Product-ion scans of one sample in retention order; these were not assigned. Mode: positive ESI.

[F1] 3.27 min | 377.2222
377.2237, int 999 / 130.9765, int 82 / 97.0374, int 58 / 339.1824, int 58 / 359.2025, int 57 / 125.9610, int 52 / 120.0554, int 49 / 91.0244, int 48 / 248.9059, int 45 / 125.0512, int 45 / 167.0007, int 44 / 360.2215, int 44 / 219.0809, int 43 / 204.9536, int 42 / 316.2153, int 42 / 249.1216, int 40

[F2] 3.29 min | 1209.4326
382.1893, int 999 / 513.2887, int 860 / 400.2007, int 468 / 498.0996, int 350 / 500.0970, int 328 / 514.2919, int 266 / 243.0975, int 262 / 1129.4755, int 201 / 1127.4783, int 187 / 383.1930, int 173 / 216.1055, int 156 / 188.1085, int 138 / 1130.4788, int 126 / 1128.4771, int 118 / 811.3079, int 112 / 813.3058, int 110 / 401.2035, int 109 / 499.1044, int 105 / 215.1005, int 88 / 501.0996, int 83 / 912.3571, int 77 / 914.3589, int 70 / 356.1836, int 69 / 812.3107, int 65 / 495.2774, int 62 / 227.9851, int 59 / 515.2964, int 58 / 814.3099, int 53 / 317.1584, int 51 / 795.2955, int 43 / 611.1839, int 42 / 613.1848, int 41 / 311.1628, int 39 / 793.2975, int 38 / 913.3603, int 36 / 229.9834, int 36

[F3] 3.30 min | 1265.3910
1265.3923, int 999 / 1263.3898, int 782 / 1141.4000, int 36 / 644.0108, int 33 / 1167.4658, int 31 / 1139.4076, int 31 / 1169.4669, int 24 / 1151.4417, int 23 / 1142.4104, int 21 / 1149.4565, int 18

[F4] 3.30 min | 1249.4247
1169.4663, int 999 / 1167.4689, int 855 / 1168.4742, int 566 / 1170.4706, int 549 / 1151.4561, int 525 / 1149.4600, int 524 / 1150.4679, int 329 / 1152.4635, int 301 / 1171.4709, int 188 / 1153.4541, int 72 / 1249.4087, int 45 / 1247.4010, int 44 / 644.0123, int 33 / 1172.4751, int 33 / 1154.4784, int 31 / 400.2081, int 30 / 513.2827, int 30 / 1168.3829, int 24

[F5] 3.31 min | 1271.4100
1271.4109, int 999 / 1269.4104, int 950 / 1267.3879, int 243 / 1268.3966, int 139 / 1227.3859, int 64 / 1171.4485, int 62 / 1145.4343, int 56 / 1152.4358, int 56 / 1266.3997, int 52 / 1151.4253, int 48 / 1147.4231, int 45 / 1153.4481, int 45 / 1251.4226, int 41 / 1148.4238, int 35 / 1127.4176, int 32 / 1170.4609, int 32 / 1190.4506, int 32 / 1173.4102, int 31 / 1263.3954, int 31 / 1191.4456, int 31 / 1174.4504, int 29 / 1189.4473, int 29 / 1143.4150, int 29 / 1253.4039, int 28 / 1254.4156, int 27 / 1146.4298, int 27 / 1192.4409, int 26 / 1107.3916, int 26 / 771.2793, int 26 / 1229.3982, int 26 / 1154.4236, int 24 / 1191.5121, int 21 / 1126.4286, int 20 / 1108.4012, int 19

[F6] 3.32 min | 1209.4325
513.2891, int 999 / 382.1893, int 908 / 400.2003, int 515 / 498.0987, int 345 / 514.2927, int 323 / 500.0962, int 278 / 1127.4794, int 252 / 243.0987, int 249 / 383.1939, int 224 / 1129.4780, int 191 / 1130.4800, int 190 / 1128.4761, int 184 / 216.1049, int 174 / 499.1021, int 142 / 188.1094, int 136 / 401.2024, int 116 / 813.3059, int 110 / 501.0974, int 106 / 495.2803, int 91 / 811.3102, int 90 / 914.3559, int 84 / 814.3088, int 70 / 215.0996, int 67 / 912.3609, int 65 / 227.9886, int 59 / 795.2892, int 58 / 356.1772, int 54 / 611.1826, int 53 / 793.2999, int 53 / 317.1611, int 53 / 1109.4639, int 48 / 515.3029, int 47 / 244.1016, int 47 / 1131.4873, int 43 / 229.9850, int 42 / 531.3013, int 39

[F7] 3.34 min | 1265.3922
1265.3969, int 999 / 1263.3900, int 958 / 644.0141, int 66 / 1139.4133, int 32 / 1151.4590, int 31 / 772.3654, int 30 / 1140.4124, int 26 / 1152.4686, int 26 / 1185.4558, int 25 / 1253.4110, int 24 / 1107.4126, int 22 / 357.2015, int 22 / 1141.4025, int 21 / 1169.4791, int 20 / 1052.9606, int 20 / 1189.4337, int 20

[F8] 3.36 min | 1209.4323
382.1901, int 999 / 513.2886, int 822 / 400.1998, int 571 / 500.0999, int 422 / 498.0958, int 388 / 243.0990, int 371 / 514.2937, int 297 / 1127.4849, int 235 / 1129.4790, int 203 / 216.1056, int 195 / 383.1982, int 191 / 1130.4799, int 181 / 501.0986, int 171 / 813.2955, int 139 / 188.1085, int 136 / 499.1046, int 120 / 912.3638, int 103 / 914.3583, int 102 / 515.3005, int 92 / 795.3107, int 90 / 401.2042, int 89 / 311.1616, int 85 / 356.1898, int 84 / 1128.4796, int 83 / 915.3574, int 82 / 215.1006, int 78 / 793.2965, int 78 / 373.0677, int 76 / 418.2101, int 75 / 812.3041, int 75 / 811.3113, int 74 / 229.9835, int 68 / 613.1859, int 68 / 606.2180, int 64 / 814.3148, int 62 / 299.1448, int 61

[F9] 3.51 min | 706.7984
513.2168, int 999 / 706.7959, int 839 / 513.7168, int 780 / 614.2414, int 317 / 644.0102, int 316 / 606.2715, int 310 / 605.7693, int 279 / 514.2180, int 277 / 614.7413, int 266 / 606.7759, int 156 / 615.2464, int 117 / 598.2278, int 97 / 140.0847, int 79 / 605.2369, int 66 / 608.7902, int 64 / 645.0081, int 61 / 166.0655, int 57 / 522.2237, int 56 / 168.0816, int 56 / 607.7740, int 51 / 215.1015, int 50 / 223.1265, int 43 / 454.6944, int 42 / 515.7195, int 42 / 324.1078, int 40 / 436.2273, int 40 / 693.8122, int 39 / 139.0135, int 38 / 598.7205, int 38 / 512.7048, int 37 / 528.2339, int 37 / 602.0255, int 35 / 691.7786, int 34 / 360.1300, int 34 / 345.1404, int 33 / 516.2186, int 33

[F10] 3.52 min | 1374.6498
436.2383, int 999 / 1324.6108, int 349 / 168.0804, int 326 / 1325.6204, int 303 / 602.3226, int 273 / 1154.5875, int 265 / 437.2420, int 244 / 606.2124, int 226 / 334.1682, int 193 / 243.0972, int 162 / 1356.6310, int 150 / 436.1844, int 148 / 1155.5909, int 145 / 408.2414, int 133 / 638.2336, int 130 / 223.1254, int 118 / 1326.6141, int 110 / 603.3268, int 106 / 689.2491, int 102 / 251.1232, int 101 / 1357.6504, int 97 / 140.0827, int 86 / 417.2038, int 86 / 326.1381, int 86 / 607.2054, int 85 / 1139.4996, int 81 / 1156.5885, int 79 / 1358.6466, int 79 / 889.3662, int 77 / 336.0984, int 68 / 335.1695, int 62 / 368.1274, int 60 / 241.1405, int 57 / 187.1037, int 54 / 215.1008, int 52 / 639.2330, int 50

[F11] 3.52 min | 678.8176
168.0807, int 999 / 140.0833, int 912 / 436.2358, int 484 / 336.0989, int 435 / 243.0962, int 369 / 215.1009, int 367 / 417.2105, int 326 / 251.1255, int 317 / 467.2533, int 260 / 481.2460, int 185 / 337.0998, int 159 / 169.0850, int 159 / 663.2987, int 158 / 418.2088, int 149 / 223.1262, int 144 / 166.0667, int 140 / 334.1640, int 137 / 606.2010, int 135 / 120.0540, int 127 / 494.1356, int 127 / 186.0923, int 126 / 170.0768, int 120 / 185.0271, int 119 / 432.2270, int 115 / 298.1426, int 113 / 481.1711, int 108 / 408.2509, int 105 / 70.0312, int 99 / 438.2445, int 99 / 649.2991, int 97 / 437.2420, int 96 / 603.3259, int 85 / 139.0172, int 84 / 352.1794, int 83 / 435.2126, int 83 / 451.2433, int 83

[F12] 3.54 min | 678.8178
140.0833, int 999 / 168.0808, int 862 / 336.0976, int 547 / 436.2383, int 392 / 417.2077, int 302 / 215.1009, int 264 / 334.1674, int 238 / 243.0986, int 185 / 251.1239, int 153 / 223.1283, int 143 / 467.2512, int 142 / 481.1770, int 140 / 337.1023, int 136 / 298.1439, int 133 / 318.0897, int 119 / 141.0863, int 111 / 70.0332, int 109 / 368.1247, int 95 / 602.3187, int 94 / 216.1064, int 88 / 494.1408, int 88 / 435.2181, int 83 / 170.0764, int 83 / 606.2150, int 80 / 185.0265, int 75 / 139.0149, int 75 / 186.0946, int 75 / 408.2420, int 75 / 481.2509, int 73 / 374.6984, int 73 / 481.7520, int 73 / 663.3008, int 72 / 649.2968, int 71 / 152.9949, int 70 / 418.2043, int 69 / 226.0721, int 66

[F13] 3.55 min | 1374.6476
436.2382, int 999 / 168.0804, int 535 / 1324.6140, int 531 / 602.3175, int 379 / 1154.5858, int 336 / 606.2078, int 330 / 1325.6198, int 301 / 243.0967, int 254 / 437.2409, int 247 / 1326.6118, int 227 / 1356.6475, int 195 / 603.3172, int 184 / 334.1643, int 184 / 1155.5901, int 173 / 408.2413, int 167 / 889.3698, int 161 / 436.1846, int 155 / 336.0968, int 139 / 1357.6469, int 135 / 607.2098, int 133 / 215.1015, int 129 / 223.1272, int 128 / 638.2338, int 123 / 689.2461, int 123 / 251.1238, int 113 / 140.0829, int 111 / 417.2090, int 104 / 719.3946, int 98 / 1156.5934, int 86 / 1358.6475, int 69 / 1139.5037, int 68 / 890.3691, int 66 / 241.1447, int 61 / 437.1843, int 60 / 187.1024, int 55 / 326.1382, int 55

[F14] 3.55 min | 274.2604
274.2611, int 999 / 256.2491, int 208 / 88.0467, int 150 / 106.0595, int 110 / 158.9061, int 52 / 84.9286, int 40 / 212.9278, int 33 / 162.8984, int 32 / 102.0630, int 31 / 257.2504, int 27 / 140.8914, int 24 / 214.9008, int 20 / 212.2220, int 19 / 250.9268, int 18

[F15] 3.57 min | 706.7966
513.2161, int 999 / 513.7170, int 584 / 706.7964, int 419 / 605.7686, int 273 / 606.2723, int 252 / 514.2183, int 232 / 614.2433, int 228 / 644.0124, int 154 / 606.7731, int 132 / 614.7470, int 117 / 504.2111, int 91 / 609.2809, int 80 / 454.6722, int 70 / 608.7802, int 67 / 645.0203, int 65 / 140.0833, int 53 / 168.0825, int 52 / 514.7255, int 51 / 615.2491, int 50 / 455.1681, int 48 / 598.2299, int 46 / 598.7324, int 46 / 599.2378, int 37 / 166.0662, int 37 / 522.2205, int 34 / 615.7477, int 34 / 516.2264, int 33 / 512.7150, int 31 / 505.2168, int 31 / 515.2155, int 30 / 420.6547, int 27 / 690.7762, int 26 / 607.2754, int 25 / 463.6917, int 23 / 417.2036, int 23 / 609.7842, int 22

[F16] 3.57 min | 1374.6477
436.2384, int 999 / 1325.6156, int 564 / 168.0816, int 524 / 1324.6106, int 450 / 606.2091, int 400 / 243.0983, int 331 / 602.3171, int 331 / 437.2432, int 282 / 140.0840, int 252 / 334.1659, int 246 / 251.1230, int 243 / 1326.6257, int 242 / 436.1834, int 231 / 408.2460, int 209 / 1154.5918, int 208 / 1155.5861, int 206 / 607.2068, int 184 / 638.2364, int 181 / 1356.6472, int 180 / 215.1022, int 168 / 689.2513, int 151 / 889.3669, int 146 / 719.4039, int 142 / 417.2089, int 138 / 336.0978, int 132 / 1357.6549, int 112 / 437.1834, int 104 / 368.1217, int 99 / 603.3250, int 87 / 353.1783, int 86 / 1156.6080, int 83 / 244.1013, int 83 / 639.2416, int 83 / 241.1410, int 81 / 223.1290, int 75 / 352.1742, int 72

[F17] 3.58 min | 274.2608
274.2625, int 999 / 256.2496, int 198 / 106.0582, int 59 / 88.0459, int 54 / 102.0648, int 38 / 212.2201, int 37 / 99.9579, int 29 / 230.2294, int 27 / 162.8983, int 23 / 170.9067, int 22 / 194.9137, int 21 / 88.9208, int 18

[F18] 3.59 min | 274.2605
274.2611, int 999 / 256.2484, int 134 / 106.0594, int 99 / 88.0458, int 78 / 102.0641, int 52 / 206.9629, int 43 / 152.9241, int 34 / 210.9347, int 29 / 131.0591, int 21 / 213.8393, int 18 / 158.9082, int 18 / 179.0146, int 18 / 81.0395, int 17 / 192.8898, int 17 / 201.1461, int 17 / 194.9200, int 17

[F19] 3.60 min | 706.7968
513.2160, int 999 / 513.7149, int 775 / 706.7938, int 626 / 605.7694, int 429 / 606.2725, int 420 / 644.0118, int 350 / 614.2426, int 300 / 645.0142, int 165 / 614.7418, int 161 / 514.2183, int 139 / 522.2221, int 122 / 606.7743, int 117 / 598.2308, int 101 / 168.0816, int 87 / 615.2563, int 85 / 605.2501, int 84 / 516.2303, int 76 / 528.2391, int 75 / 140.0831, int 74 / 598.7352, int 69 / 454.6706, int 69 / 455.1793, int 67 / 512.7065, int 64 / 522.7219, int 64 / 514.7214, int 61 / 608.7747, int 61 / 168.9961, int 53 / 215.1050, int 48 / 208.0738, int 47 / 473.1758, int 47 / 70.0354, int 47 / 504.2061, int 45 / 576.2413, int 45 / 569.5958, int 44 / 601.7367, int 43 / 166.0670, int 39

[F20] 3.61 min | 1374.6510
436.2392, int 999 / 1324.6064, int 582 / 602.3145, int 486 / 168.0822, int 423 / 606.2111, int 411 / 1154.5811, int 371 / 1325.6110, int 313 / 334.1689, int 268 / 436.1825, int 258 / 1326.6110, int 204 / 243.1002, int 192 / 437.2357, int 192 / 408.2434, int 187 / 1155.5928, int 165 / 336.0973, int 157 / 603.3262, int 156 / 417.2086, int 151 / 889.3628, int 148 / 1156.5964, int 130 / 120.0544, int 120 / 1356.6232, int 118 / 1357.6379, int 113 / 689.2482, int 96 / 251.1187, int 93 / 169.0284, int 92 / 335.1699, int 85 / 140.0844, int 82 / 215.0984, int 79 / 607.2070, int 78 / 1358.6738, int 76 / 638.2258, int 74 / 241.1391, int 71 / 604.3365, int 71 / 639.2308, int 71 / 223.1308, int 70 / 1139.5021, int 70

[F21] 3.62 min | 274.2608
274.2606, int 999 / 256.2491, int 210 / 88.0473, int 90 / 106.0584, int 80 / 257.2539, int 57 / 84.9312, int 50 / 70.0328, int 44 / 230.2348, int 41 / 158.9046, int 38 / 102.0666, int 37 / 99.9589, int 27 / 86.0292, int 25 / 176.9169, int 25 / 130.9751, int 24 / 212.2218, int 22 / 212.9671, int 22 / 177.0151, int 19 / 192.9170, int 18

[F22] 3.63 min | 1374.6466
436.2383, int 999 / 1324.6095, int 464 / 1154.5873, int 459 / 168.0806, int 394 / 602.3188, int 383 / 1325.6105, int 351 / 606.2066, int 315 / 437.2408, int 310 / 334.1626, int 244 / 243.0960, int 219 / 1155.5862, int 209 / 436.1826, int 193 / 140.0845, int 180 / 1326.6267, int 134 / 1356.6506, int 124 / 251.1221, int 120 / 689.2476, int 112 / 607.2173, int 101 / 603.3234, int 101 / 223.1279, int 96 / 417.2056, int 90 / 889.3702, int 82 / 1140.5037, int 76 / 1156.5916, int 74 / 326.1379, int 66 / 408.2464, int 65 / 638.2380, int 65 / 437.1824, int 62 / 1357.6305, int 58 / 1157.6077, int 56 / 215.0997, int 54 / 639.2352, int 54 / 120.0558, int 53 / 719.4066, int 53 / 519.2775, int 52 / 241.1428, int 52

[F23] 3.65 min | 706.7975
513.2155, int 999 / 706.7985, int 789 / 513.7156, int 597 / 605.7712, int 545 / 614.2415, int 520 / 606.2725, int 377 / 598.2294, int 373 / 614.7448, int 323 / 598.7288, int 285 / 514.2184, int 206 / 644.0082, int 192 / 615.2437, int 166 / 606.7752, int 148 / 608.7763, int 129 / 599.2259, int 90 / 690.7834, int 87 / 576.2348, int 77 / 514.7242, int 72 / 515.2123, int 67 / 208.0784, int 58 / 140.0831, int 54 / 609.2807, int 54 / 504.7076, int 50 / 694.2913, int 47 / 615.7347, int 47 / 336.1019, int 43 / 504.2077, int 42 / 623.2531, int 42 / 607.2664, int 37 / 607.7716, int 37 / 167.0119, int 36 / 334.1682, int 36 / 691.2827, int 35 / 616.2428, int 34 / 454.6736, int 33 / 499.2094, int 32

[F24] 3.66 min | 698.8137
140.0842, int 999 / 168.0806, int 461 / 336.0982, int 302 / 674.2952, int 224 / 436.2453, int 184 / 243.0974, int 183 / 215.1015, int 165 / 673.7947, int 161 / 660.3066, int 114 / 186.0958, int 112 / 70.0337, int 110 / 141.0862, int 108 / 208.0781, int 107 / 139.0147, int 97 / 659.8018, int 95 / 185.0235, int 93 / 175.0400, int 85 / 674.7866, int 82 / 505.2285, int 78 / 120.0528, int 75 / 167.0142, int 70 / 680.8121, int 69 / 606.2474, int 68 / 622.0242, int 67 / 337.0951, int 65 / 334.1683, int 65 / 326.1407, int 64 / 664.7891, int 63 / 408.2440, int 62 / 651.2896, int 62 / 216.1064, int 61 / 588.7764, int 60 / 251.1216, int 58 / 166.0668, int 57 / 200.1105, int 57 / 116.0382, int 56

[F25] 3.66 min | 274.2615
274.2605, int 999 / 256.2477, int 199 / 88.0465, int 159 / 106.0578, int 85 / 230.2305, int 47 / 84.9293, int 47 / 70.0325, int 35 / 210.9369, int 35 / 107.0615, int 29 / 257.2412, int 25 / 140.8937, int 24 / 102.0619, int 22 / 204.9143, int 22 / 148.9897, int 21 / 230.9388, int 21 / 206.9081, int 20

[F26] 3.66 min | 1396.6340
1396.6256, int 999 / 1194.5723, int 98 / 1211.5293, int 94 / 1364.6035, int 63 / 1212.5247, int 57 / 1195.5741, int 50 / 230.0652, int 30 / 1365.6442, int 30 / 436.2452, int 28 / 1009.4854, int 26 / 298.1406, int 25 / 169.0272, int 24 / 1151.3628, int 24 / 1180.5111, int 22

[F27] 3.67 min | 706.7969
513.2162, int 999 / 706.7968, int 840 / 513.7155, int 594 / 614.2414, int 579 / 605.7685, int 493 / 606.2720, int 401 / 614.7439, int 356 / 598.2291, int 310 / 598.7319, int 230 / 514.2180, int 201 / 615.2411, int 149 / 644.0118, int 149 / 606.7744, int 121 / 693.7897, int 96 / 599.2365, int 90 / 576.2337, int 73 / 691.2835, int 70 / 454.6711, int 66 / 515.7167, int 64 / 504.2110, int 61 / 690.7830, int 60 / 608.7789, int 58 / 609.2870, int 55 / 344.1397, int 54 / 504.7075, int 49 / 514.7213, int 46 / 607.2737, int 43 / 522.7220, int 43 / 522.2260, int 42 / 615.7460, int 42 / 616.2457, int 41 / 694.2915, int 38 / 583.2324, int 37 / 455.1797, int 37 / 617.2463, int 35 / 515.2074, int 35

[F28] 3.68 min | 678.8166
168.0804, int 999 / 140.0833, int 662 / 336.0975, int 335 / 436.2347, int 329 / 243.0972, int 258 / 215.1021, int 251 / 251.1221, int 192 / 467.2568, int 186 / 334.1695, int 173 / 417.2042, int 146 / 223.1270, int 142 / 186.0942, int 135 / 368.1260, int 128 / 467.7553, int 124 / 435.2124, int 118 / 141.0855, int 107 / 408.2370, int 99 / 169.0836, int 97 / 187.0993, int 96 / 364.0929, int 96 / 352.1794, int 95 / 335.1713, int 93 / 337.1030, int 93 / 418.2126, int 93 / 241.1382, int 89 / 170.0774, int 85 / 663.2993, int 82 / 437.2524, int 81 / 70.0330, int 80 / 374.6965, int 79 / 552.1187, int 73 / 216.1052, int 71 / 584.1102, int 70 / 167.0183, int 67 / 244.0979, int 66 / 226.0660, int 64

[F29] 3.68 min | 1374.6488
436.2395, int 999 / 1324.6077, int 373 / 606.2105, int 358 / 168.0807, int 356 / 1154.5817, int 350 / 1325.6168, int 341 / 602.3167, int 277 / 1155.5936, int 266 / 243.0981, int 256 / 437.2418, int 255 / 334.1655, int 237 / 436.1837, int 183 / 1326.6161, int 167 / 408.2420, int 154 / 140.0831, int 131 / 638.2371, int 129 / 889.3690, int 127 / 689.2513, int 110 / 417.2072, int 104 / 603.3212, int 101 / 326.1382, int 89 / 223.1268, int 87 / 437.1822, int 86 / 336.0999, int 84 / 519.2199, int 79 / 251.1260, int 78 / 1356.6361, int 77 / 215.1008, int 74 / 1357.6455, int 73 / 1156.5927, int 73 / 335.1674, int 72 / 1306.5925, int 70 / 1327.6228, int 65 / 719.3954, int 63 / 352.1785, int 62 / 719.3383, int 58

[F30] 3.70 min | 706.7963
513.2161, int 999 / 706.7955, int 729 / 513.7153, int 436 / 605.7715, int 425 / 614.2413, int 382 / 614.7433, int 337 / 606.2710, int 266 / 644.0093, int 244 / 598.2332, int 190 / 514.2161, int 167 / 606.7766, int 125 / 454.6682, int 75 / 608.7816, int 72 / 615.2498, int 58 / 609.2825, int 55 / 599.2319, int 52 / 598.7341, int 46 / 616.2479, int 45 / 623.2434, int 45 / 514.7137, int 42 / 690.7793, int 42 / 140.0835, int 40 / 522.2199, int 40 / 504.2034, int 40 / 693.7961, int 39 / 645.0000, int 35 / 168.0809, int 34 / 455.1761, int 34 / 522.7292, int 32 / 576.2352, int 32 / 539.6901, int 30 / 446.1590, int 28 / 504.7192, int 27 / 215.1001, int 27 / 516.7242, int 26 / 599.7374, int 26

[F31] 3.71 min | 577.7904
168.0805, int 999 / 140.0836, int 923 / 215.1004, int 500 / 166.0657, int 457 / 251.1250, int 353 / 352.1791, int 304 / 150.0685, int 302 / 417.2076, int 298 / 170.0758, int 280 / 334.1657, int 219 / 436.2390, int 206 / 435.2193, int 177 / 298.1421, int 162 / 169.0840, int 156 / 326.1410, int 145 / 216.1053, int 141 / 243.0958, int 134 / 223.1255, int 132 / 311.1485, int 131 / 70.0322, int 120 / 417.7144, int 117 / 241.1371, int 111 / 399.1933, int 102 / 120.0557, int 101 / 167.0650, int 94 / 187.1031, int 91 / 186.0927, int 88 / 324.1113, int 86 / 269.1399, int 81 / 325.1637, int 78 / 151.0699, int 77 / 503.2278, int 76 / 252.1255, int 75 / 324.1812, int 74 / 467.2582, int 73 / 141.0869, int 69

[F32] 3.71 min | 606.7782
513.2139, int 999 / 513.7174, int 423 / 514.2217, int 409 / 606.7758, int 273 / 505.2151, int 268 / 308.1171, int 190 / 514.7222, int 185 / 150.0688, int 165 / 166.0650, int 159 / 455.6827, int 155 / 505.7165, int 123 / 598.2722, int 106 / 515.2147, int 103 / 454.6757, int 92 / 367.1363, int 89 / 597.7688, int 88 / 140.0819, int 87 / 456.1826, int 71 / 541.2037, int 71 / 168.0813, int 69 / 353.1379, int 66 / 464.6867, int 63 / 516.2236, int 63 / 455.1741, int 61 / 548.2328, int 53 / 447.1727, int 52 / 504.7164, int 50 / 506.2199, int 44 / 601.2805, int 43 / 465.1901, int 42 / 548.7424, int 41 / 598.7729, int 41 / 376.1426, int 38 / 445.6683, int 37 / 344.1404, int 37 / 463.6856, int 36

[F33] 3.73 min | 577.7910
140.0842, int 999 / 168.0807, int 899 / 166.0654, int 507 / 417.2059, int 401 / 436.2379, int 377 / 251.1250, int 320 / 215.1020, int 271 / 334.1663, int 219 / 311.1512, int 201 / 298.1463, int 195 / 70.0331, int 184 / 435.2100, int 174 / 243.0948, int 163 / 170.0771, int 162 / 223.1259, int 160 / 186.0921, int 152 / 120.0539, int 140 / 141.0874, int 140 / 150.0732, int 122 / 417.7151, int 116 / 269.1358, int 107 / 167.0685, int 106 / 418.2159, int 99 / 432.2391, int 95 / 224.1334, int 94 / 295.1577, int 89 / 244.0982, int 86 / 552.2920, int 80 / 347.1629, int 79 / 198.0764, int 77 / 437.2390, int 77 / 408.2458, int 76 / 352.1720, int 75 / 187.1027, int 74 / 383.1931, int 71 / 453.2606, int 71

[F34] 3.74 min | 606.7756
513.2146, int 999 / 513.7165, int 656 / 150.0688, int 414 / 606.7755, int 317 / 514.2209, int 289 / 505.2165, int 231 / 514.7247, int 226 / 140.0828, int 203 / 504.2125, int 200 / 505.7171, int 188 / 166.0625, int 185 / 308.1181, int 174 / 168.0788, int 172 / 516.2263, int 169 / 454.6765, int 145 / 455.6838, int 142 / 515.7084, int 125 / 600.7748, int 101 / 393.6534, int 94 / 334.1639, int 90 / 284.1005, int 87 / 598.2783, int 79 / 215.1025, int 76 / 456.1812, int 75 / 220.1134, int 74 / 293.1106, int 72 / 596.7750, int 72 / 597.7532, int 71 / 522.2140, int 70 / 455.1762, int 67 / 503.1851, int 67 / 72.0484, int 67 / 329.1254, int 67 / 548.2457, int 67 / 362.1174, int 63 / 446.1590, int 63

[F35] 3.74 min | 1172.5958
436.2393, int 999 / 436.1761, int 406 / 168.0809, int 400 / 1154.5874, int 398 / 1155.5807, int 375 / 602.3159, int 311 / 243.0977, int 281 / 437.2418, int 224 / 334.1634, int 214 / 166.0645, int 212 / 352.1748, int 212 / 251.1251, int 198 / 140.0833, int 167 / 437.1819, int 155 / 417.2036, int 147 / 223.1277, int 146 / 408.2493, int 142 / 215.1033, int 118 / 326.1352, int 113 / 519.2249, int 98 / 621.3309, int 91 / 169.0816, int 83 / 603.3171, int 83 / 241.1354, int 73 / 1039.5187, int 70 / 1156.6002, int 69 / 969.4850, int 62 / 226.9383, int 56 / 216.1109, int 52 / 970.4697, int 50 / 520.2249, int 47 / 141.0850, int 45 / 603.2490, int 42 / 702.3416, int 42 / 311.1484, int 41 / 719.3832, int 40

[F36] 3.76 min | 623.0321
623.0314, int 999 / 540.0040, int 818 / 477.9861, int 280 / 558.0139, int 275 / 393.9639, int 211 / 475.9888, int 192 / 455.9814, int 144 / 415.9674, int 110 / 413.9696, int 96 / 331.9440, int 93 / 541.0039, int 89 / 351.9496, int 66 / 457.9792, int 49 / 291.9250, int 44 / 289.9304, int 43 / 290.9164, int 41 / 353.9478, int 36 / 373.9555, int 34

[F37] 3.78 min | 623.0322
623.0327, int 999 / 540.0046, int 840 / 477.9853, int 289 / 558.0153, int 283 / 475.9895, int 187 / 393.9645, int 186 / 455.9829, int 144 / 415.9661, int 108 / 413.9709, int 100 / 541.0062, int 91 / 331.9438, int 73 / 351.9515, int 65 / 457.9782, int 48 / 289.9300, int 46 / 353.9468, int 43 / 478.9809, int 37 / 269.9215, int 36

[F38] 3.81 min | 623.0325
623.0314, int 999 / 540.0035, int 859 / 477.9858, int 333 / 558.0147, int 256 / 475.9886, int 176 / 393.9629, int 176 / 455.9813, int 163 / 413.9702, int 122 / 331.9443, int 121 / 415.9656, int 106 / 541.0073, int 103 / 351.9504, int 80 / 289.9296, int 48 / 353.9444, int 43 / 457.9788, int 42 / 373.9546, int 42 / 333.9389, int 42 / 559.0185, int 37 / 290.9147, int 35 / 269.9217, int 35

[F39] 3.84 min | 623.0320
623.0315, int 999 / 540.0033, int 804 / 477.9854, int 281 / 558.0151, int 242 / 475.9901, int 181 / 393.9632, int 165 / 455.9833, int 159 / 413.9694, int 123 / 541.0085, int 105 / 415.9659, int 88 / 331.9431, int 83 / 351.9509, int 72 / 289.9312, int 45 / 457.9774, int 43 / 329.9470, int 40 / 478.9839, int 36

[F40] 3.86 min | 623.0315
623.0316, int 999 / 540.0038, int 734 / 477.9844, int 293 / 558.0153, int 251 / 393.9631, int 167 / 475.9899, int 143 / 455.9834, int 141 / 415.9662, int 96 / 413.9698, int 94 / 331.9438, int 83 / 541.0056, int 78 / 289.9308, int 60 / 351.9510, int 58 / 457.9778, int 44 / 269.9245, int 41 / 353.9464, int 39 / 291.9258, int 34

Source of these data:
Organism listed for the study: Rivulariaceae
Mass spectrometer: maXis
Method: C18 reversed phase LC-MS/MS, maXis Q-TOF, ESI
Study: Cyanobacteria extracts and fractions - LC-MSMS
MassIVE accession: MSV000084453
